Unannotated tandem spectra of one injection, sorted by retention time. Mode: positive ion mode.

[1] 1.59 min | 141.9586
95.0856	100
82.0249	92
130.0774	85
97.1046	73
117.9660	70
113.9606	66
83.0200	65
125.1013	65
94.9461	64
98.1004	58
124.9524	58
81.0680	30

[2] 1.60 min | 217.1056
157.0828	100
217.1039	81
141.1295	43
113.9861	42
199.0976	32
84.0977	31
194.9315	30
206.0581	29
176.9339	28
125.0969	27
171.0652	25
100.9664	23
154.9893	23
137.0593	22
158.0782	22
198.9601	19
139.0213	15
174.9562	10

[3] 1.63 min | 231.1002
231.0973	100
169.0404	88
210.0815	58
191.0649	57
172.0968	53
196.1296	49
195.1369	47
184.1217	46
130.0819	46
127.1061	44
107.0852	41
229.2138	36
202.1189	34
157.9836	33
207.9546	25
212.1874	11

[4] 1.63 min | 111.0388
96.0126	100
89.0209	93
99.0122	81
99.1389	30

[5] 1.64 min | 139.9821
139.9825	100
121.9730	35
116.9654	27
118.0416	25
119.0394	24
93.0706	21
95.0876	20
99.0459	20
98.9529	20
95.0507	16
97.9685	16
122.9713	16
122.0208	15
82.0267	13
111.0800	12
97.0615	11
126.9582	5

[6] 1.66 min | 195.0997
195.0968	100
136.0746	77
152.9530	64
185.0779	47
172.9608	46
85.0649	45
170.9698	42
89.0584	40
149.0982	40
163.0563	40
171.9556	37
153.0034	36
126.9649	35
177.0080	35
153.0845	35
144.0399	33
162.0627	30
137.0686	29
171.9895	29
134.9656	28
177.1403	26
179.7988	7

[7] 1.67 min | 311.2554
311.2545	100
114.1389	57
145.0917	49
209.0914	48
152.0066	47
127.1128	43
181.0860	43
251.1037	41
155.1800	39
237.2196	39
267.1971	38
133.1059	37
251.1146	36
264.0800	35
157.0953	35
228.0295	34
123.1169	32
189.1270	32
95.0837	31
252.1859	30
99.1132	28
270.8720	28
209.1173	26
260.8848	23
127.1509	21
287.0443	17
220.9020	17

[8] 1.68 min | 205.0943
159.0925	100
188.0727	66
146.0645	52
169.9722	50
163.0055	49
142.0948	47
166.1297	47
145.9310	44
165.0935	44
140.1464	42
129.9663	37
144.9935	37
133.0807	33
179.0186	31
109.0984	28
129.0568	10

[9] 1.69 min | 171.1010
130.0184	100
147.9844	84
150.0789	68
122.0648	64
99.0419	62
152.9775	60
160.0720	60
153.0872	57
143.9970	53
101.0243	52
109.1025	52
149.9620	48
93.0342	44
161.0772	43
125.9879	42
152.9518	40
148.0037	26

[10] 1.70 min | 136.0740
136.0747	100
94.0687	44
107.0482	40
109.0756	35
116.9835	35
113.9627	24

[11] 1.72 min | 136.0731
136.0764	100
113.0393	58
123.1544	27
118.0588	20
104.0093	14

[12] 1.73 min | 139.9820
139.9826	100
116.9657	44
82.0263	29
111.1197	20
121.9743	19
98.9568	13
117.9637	13
122.0251	12
120.9689	11
115.9685	11
95.0857	10
126.9581	10
97.0634	7
91.0486	3

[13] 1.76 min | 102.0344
88.0235	100
79.0185	46
97.0273	31

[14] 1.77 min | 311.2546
311.2543	100
126.0749	40
127.1486	38
251.1266	38
268.9220	37
178.9812	31
287.0879	31
213.1149	30
257.1540	30
210.9871	28
260.0248	28
141.0539	28
177.1719	28
251.0945	28
298.0576	28
268.1662	27
292.1901	27
141.0161	26
241.1612	26
292.2513	26
180.0894	24
271.2541	24
249.1498	23
165.1215	22
197.1275	22
166.0860	20
305.1074	20
237.0970	16

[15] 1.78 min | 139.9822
139.9816	100
121.9702	30
116.9680	28
98.0295	18
97.9711	18
122.0274	17
121.0389	16
116.9855	15
98.9825	14
82.0249	13
80.9428	11
97.0595	10
98.9568	10
125.0546	7
81.1038	6
122.0669	6
121.0892	4

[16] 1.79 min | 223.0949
223.0964	100
204.0766	30
164.0784	26
207.1525	26
117.0587	26
182.9877	25
180.1256	23
200.9870	23
199.0358	21
205.0120	21
154.0576	20
167.0714	19
153.0894	19
181.1180	19
209.0741	18
143.9921	17
180.9468	17
173.0967	16
141.9565	15
194.9897	15
170.9169	14
139.9628	13
207.1124	13
215.9424	6
203.1801	4
176.1757	3

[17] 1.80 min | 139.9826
139.9814	100
98.9600	21
121.9714	18
98.9904	16
117.9680	16
80.9445	13
113.9647	13
126.9626	13
116.9667	13
85.0281	12
123.9653	11
97.0634	10

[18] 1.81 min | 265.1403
265.1393	100
242.0943	82
234.1308	77
153.0893	76
249.1562	76
109.1045	75
181.0912	75
209.1084	75
130.0909	65
207.0208	63
123.0793	62
225.0460	58
95.0836	54
248.1732	54
206.0266	52
247.1408	52
209.0711	51
225.0221	49
231.1346	45
111.0401	44
133.0186	36
220.9580	36
224.8522	7

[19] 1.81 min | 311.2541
311.2521	100
309.1713	37
160.9887	31
251.1196	30
289.0347	30
117.0930	29
271.2645	27
301.9623	26
249.0823	26
207.0322	25
193.1589	25
211.1661	25
296.8231	25
272.0542	23
183.1382	23
294.2052	23
298.0574	22
239.0232	22
222.1001	20
264.8977	20
251.1543	19
267.9903	17
189.1268	17
193.9610	15
287.0474	15
165.1266	13
249.9805	13
201.0208	12

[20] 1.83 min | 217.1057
157.0792	100
217.1086	83
158.0830	62
123.0815	56
155.1155	51
159.0949	47
199.1311	45
199.0946	41
211.0044	41
133.0164	38
176.9338	34
209.0596	34

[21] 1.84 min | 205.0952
188.0702	100
179.0370	47
189.0767	41
186.9160	40
193.0981	39
117.0371	38
205.0927	38
186.9568	36
152.0481	36
115.0348	33
146.0585	33
183.9732	31
144.1018	30
145.0820	30
163.0003	30
170.0574	30
176.0253	28
154.1933	19

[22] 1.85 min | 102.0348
79.0194	100
88.0223	86
97.0243	28
84.9583	24
91.9996	23
90.9899	5
91.9729	4

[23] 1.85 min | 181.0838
181.0851	100
159.9707	61
141.9572	54
97.9701	53
87.9474	41
94.0282	33
139.9629	32
163.0715	29
141.1035	29
113.9643	28
155.1057	28
137.0918	26
165.0897	26
110.9522	25
127.9772	25
95.9736	23
131.9798	22
135.0742	21
147.0860	18
164.0682	10

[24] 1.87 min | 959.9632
959.9634	100
957.9896	31
127.0411	28
941.4515	27
622.0362	27
267.1516	23
592.9661	23
292.1563	21
368.9616	21
606.9611	21
259.1218	20
412.0665	20
373.1857	19
748.3808	19
558.9982	18
886.4874	18
814.0917	18
956.0746	18
339.1685	17
684.7322	17
465.9338	16
565.9292	16
803.0061	16
805.9778	16
645.1951	16
852.7668	16
653.8897	15
636.7192	15

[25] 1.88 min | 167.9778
167.9758	100
141.0540	26
126.9485	25
125.9853	22
145.0007	22
105.9665	18
149.9628	18
160.0871	18
149.0504	17
157.0430	16
84.9590	16
123.0816	15
149.0698	15
151.0375	15
144.9552	15
145.0600	15
151.0668	15
109.0797	15
133.0509	14
125.0791	13
86.9751	13
106.9742	13
150.9716	12
96.0321	12
125.0947	12
95.0837	11
97.9587	9
126.9851	9

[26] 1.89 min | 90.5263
79.0168	100
82.0249	30
88.0227	30
79.0332	13

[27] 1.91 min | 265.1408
265.1426	100
184.1055	39
207.1039	36
128.1212	34
123.1147	32
85.0997	31
245.0265	30
161.0140	29
177.9880	28
229.1446	28
95.0867	28
109.0946	27
223.0316	27
246.1388	26
249.1484	26
230.1659	25
97.1014	24
167.1074	20
224.1285	20
175.1297	20
178.9467	20
213.1295	18
137.1337	17
208.1380	8
232.0276	3

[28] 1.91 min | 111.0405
99.0124	100
87.0047	33
97.0282	31
99.9163	4

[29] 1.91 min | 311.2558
311.2574	100
271.0749	39
95.0856	38
119.0848	34
151.1166	34
233.0705	33
296.1935	33
191.1775	32
212.1671	32
196.0795	31
243.0110	31
156.1796	30
127.1509	27
267.2653	27
137.0104	27
171.1172	27
251.1640	27
271.2680	27
155.1824	26
257.1891	26
109.0631	25
264.2350	24
193.0403	22
266.0738	22
246.0546	21
272.0479	20
194.1633	20
309.1700	16

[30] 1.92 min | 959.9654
959.9645	100
958.0119	64
957.9799	46
870.2365	43
627.5815	34
371.9306	34
957.9878	31
467.9353	26
251.0851	25
375.1274	25
609.1175	25
628.3885	25
315.0422	24
640.6779	24
378.9723	23
686.9808	23
722.2458	22
357.9212	22
704.2049	21
107.0893	21
692.2433	19
838.6765	19
713.9456	18
490.9352	18
724.5129	18
820.0123	18
789.9885	16
958.0043	15

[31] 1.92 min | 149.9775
149.9770	100
101.0482	15
117.0264	10
109.9451	10
110.0118	10
127.0074	10
121.0258	10
87.0436	9
93.0725	9
132.0003	8
120.9470	8
147.0112	8
134.9401	7
118.9309	6
128.0176	5
131.9683	5
90.0536	4

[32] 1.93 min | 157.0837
157.0818	100
111.0862	31
102.0921	29
139.1130	28
141.0916	26
139.0751	18
95.9736	16

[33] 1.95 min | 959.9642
959.9594	100
957.9938	34
480.5073	18
860.3766	17
265.1373	15
507.9377	15
713.9615	15
307.1492	14
498.8384	14
638.1141	14
408.8199	14
412.9383	14
772.9215	14
775.6322	14
569.9606	13
867.0256	12
957.4820	12
429.0213	12
623.0277	12
250.9087	12
504.9222	12
373.9231	11
722.9084	11
677.9698	10
483.0383	10
301.1442	10
565.9666	10
416.0022	9

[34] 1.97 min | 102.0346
79.0186	100
88.0231	83
80.0189	48
97.0301	39
84.9603	38

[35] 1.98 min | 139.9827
139.9830	100
126.9626	51
98.9541	46
85.0336	38
111.0296	36
111.9680	30
123.0441	29
114.0900	24
127.9637	20
116.9640	18
95.0817	18
121.9702	17
113.9627	17
123.0771	6
128.0334	5

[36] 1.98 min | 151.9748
151.9768	100
95.0468	30
110.0087	25
134.9863	23
89.0583	22
128.0229	21
134.9425	19
123.0837	16
110.0348	15
116.0006	14

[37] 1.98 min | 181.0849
141.9594	100
181.0842	79
97.9665	62
157.9720	50
124.0606	44
107.0749	38
119.0893	37
92.0626	35
141.0539	35
140.9476	34
153.0549	33
165.9964	33
159.9671	32
97.9924	31
167.9951	30
157.9910	29
109.1004	28
149.0988	28
136.0718	27
177.9720	26
126.0302	25
95.9736	24
125.0590	22
165.0909	22
121.1067	17
142.1184	11
163.0156	8

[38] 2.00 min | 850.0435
807.9979	100
850.0468	35
675.9772	21
297.9375	17
360.8497	16
809.0080	15
248.9179	15
452.9580	14
355.9681	12
298.9747	12
411.9170	12
810.0012	12
370.9690	12
421.9966	12
762.5273	12
278.9642	11
245.9485	11
412.0098	11
687.1635	11
226.9170	11
306.9612	11
794.3701	11
345.9867	10
449.9589	10
236.9562	10
359.9401	10
563.9726	10
813.5411	10

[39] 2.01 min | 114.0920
114.0923	100
93.9877	13

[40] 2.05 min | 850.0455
807.9980	100
850.0359	51
809.0113	47
537.7879	23
227.9573	23
208.1121	19
214.8482	19
599.0471	17
388.0083	16
299.9310	16
348.4019	15
465.9892	15
429.1985	15
377.9706	14
593.9149	14
557.8938	14
655.9548	13
811.0195	13
328.9760	13
319.9318	13
339.9046	13
525.9635	13
535.0942	13
583.9809	13
475.0104	12
626.0087	12
675.9694	12
280.9600	12

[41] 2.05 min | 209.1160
149.9760	100
168.0786	60
123.0793	58
209.1136	55
185.9876	53
194.0958	44
120.0479	40
121.0695	39
125.9923	37
111.0820	37
147.0498	35
133.0623	34
166.0553	33
153.0598	32
91.0562	32
137.0638	30
177.0555	27
153.0918	27
175.1007	27
191.1032	25
166.1065	23
193.0485	21
186.0988	20
162.0752	18
121.1001	17
193.1230	17
151.0399	16

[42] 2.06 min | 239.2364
127.1508	100
85.1010	85
81.0680	78
97.1026	76
181.0832	76
83.0834	59
124.1226	55
156.0727	55
96.0885	49
127.1665	49
82.0717	47
171.1015	46
95.1166	45
152.1511	43
160.9156	43
123.1190	42
95.0846	41
129.0544	40
207.0981	40
133.0839	38
163.0054	37
98.9509	36
83.0218	35
221.1206	32
223.1384	32
222.0113	31
109.0993	29
239.2386	28

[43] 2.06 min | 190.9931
149.9641	100
167.9780	58
130.0859	49
119.0524	47
87.0455	39
148.9678	34
189.1296	33
148.1004	32
160.0543	30
132.9866	28
105.9791	25
187.0411	25
166.9762	22
133.9788	21
168.9757	21
151.9599	19
106.9823	18
150.9592	17
165.9605	15
150.0154	14
164.1165	9

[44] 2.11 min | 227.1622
99.0438	100
109.1014	79
227.1605	75
209.1487	69
187.0085	56
127.0769	55
166.9609	54
167.0585	54
169.0946	53
186.0907	53
97.1046	52
191.1445	50
158.0860	48
209.0820	47
143.9659	46
97.0634	45
127.1145	42
141.9620	41
181.1180	37
184.9642	37
136.0857	36
99.0775	36
209.1072	35
128.9845	32
194.0940	32
128.9506	24
174.1392	20
192.8441	18

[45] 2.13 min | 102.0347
88.0245	100
79.0190	72
75.0118	33
91.0278	30
88.0593	20

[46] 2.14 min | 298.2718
257.2470	100
239.2358	43
258.2509	34
275.2576	24
159.1476	19
240.2399	18
109.1030	18
125.1302	18
183.1383	16
243.1008	16
257.9165	15
95.0890	13
295.0380	13
259.2513	13
83.0816	13
103.0707	13
258.1081	13
265.0175	13
93.0686	12
111.1176	12
131.1087	12
186.9867	11
139.1549	10
252.0942	10
165.0551	10
177.1640	10
140.1181	10
169.0610	10

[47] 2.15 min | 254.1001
172.0955	100
254.1033	88
193.0871	63
236.9500	61
133.0875	59
212.9814	58
83.0236	55
96.0944	55
111.0778	55
213.0743	53
235.1540	53
143.1108	50
167.0687	50
128.9912	49
85.0630	48
194.0829	48
181.1581	47
176.1467	44
237.2225	43
236.1673	41
175.1033	41
239.1401	41
235.0534	38
153.1262	37
184.0325	36
203.9459	36
133.1035	35
195.0979	30

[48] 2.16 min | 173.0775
139.0728	100
119.0914	99
156.1022	88
155.1083	82
109.1002	77
132.0026	76
84.9695	73
136.0857	68
114.0932	61
137.0941	61

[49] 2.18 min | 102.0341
79.0186	100
88.0267	51
78.8795	42
83.9755	36
100.0257	34
89.0171	32
84.9640	30
83.0562	30
98.9746	23
89.1203	4

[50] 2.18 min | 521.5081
498.9985	100
507.4920	54
241.1458	51
321.1338	50
245.1168	48
503.0346	47
180.0147	42
290.1412	41
375.4203	40
388.9959	39
331.2228	38
507.9917	38
511.5737	36
227.0907	35
498.4923	32
331.1649	31
370.9920	31
479.2403	31
349.2003	29
464.1330	28
443.9236	27
99.0439	26
415.2485	26
475.1233	24
298.0096	23
340.1247	23
254.0963	23
446.2849	22

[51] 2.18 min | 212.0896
125.9856	100
212.0935	97
171.9598	73
170.0500	65
130.0842	59
186.1233	57
99.0498	56
171.0963	52
123.0794	50
131.0018	50
154.0527	47
197.0746	47
131.0951	46
151.9743	46
165.1650	45
165.1216	44
96.0535	42
151.1108	40
153.0894	40
176.1546	40
195.1202	39
165.0935	36
169.9748	28
125.1324	26
151.9502	10

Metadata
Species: Homo sapiens
Acquired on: maXis
Preparation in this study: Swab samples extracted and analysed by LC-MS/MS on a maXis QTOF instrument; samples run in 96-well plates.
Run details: material: skin of right hand
Project: Amazon skin and environmental samples
Tags: Amazon, skin, environment
MassIVE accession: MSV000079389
